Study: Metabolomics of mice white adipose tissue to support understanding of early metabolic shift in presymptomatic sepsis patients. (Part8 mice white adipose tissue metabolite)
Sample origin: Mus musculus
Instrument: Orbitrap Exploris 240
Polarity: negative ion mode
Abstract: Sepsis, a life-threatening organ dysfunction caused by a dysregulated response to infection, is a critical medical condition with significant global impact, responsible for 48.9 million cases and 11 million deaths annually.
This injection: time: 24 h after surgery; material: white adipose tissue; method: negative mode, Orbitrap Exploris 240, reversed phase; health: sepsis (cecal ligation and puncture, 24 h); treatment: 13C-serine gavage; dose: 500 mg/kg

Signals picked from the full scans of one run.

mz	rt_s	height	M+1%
149.004	572	4.5e4	-
617.358	573	1.2e5	31
591.987	573	7.9e4	-
102.934	573	7.1e4	-
660.824	575	4.6e4	-
606.303	575	5.4e4	-
617.768	575	4.4e4	-
661.384	576	9.1e4	-
219.950	577	1.1e5	-
705.410	577	5.3e4	-
165.844	577	4.6e4	-
266.896	577	4.4e4	-
276.874	577	4.3e4	-
511.828	578	5.6e4	-
278.890	578	4.3e4	-
223.901	579	1.3e5	-
102.934	579	6.1e4	-
541.824	579	4.4e4	-
238.858	581	4.3e4	-
102.934	581	7.4e4	-
538.315	584	9.4e4	-
471.327	586	5.2e4	-
223.901	590	1.2e5	-
219.951	590	1.1e5	-
200.859	590	8.5e4	-
294.954	591	5.6e4	-
274.960	591	4.4e4	-
192.890	592	4.8e4	-
604.792	592	5.5e4	-
538.315	594	5.7e4	-
102.933	594	7.4e4	-
127.942	596	5.4e4	-
284.878	596	4.3e4	-
308.864	598	4.6e4	-
612.331	598	1.4e5	37
596.010	600	2.6e5	47
102.934	600	7.4e4	-
619.016	600	6.2e4	-
250.884	600	4.9e4	-
241.914	601	6.1e4	-
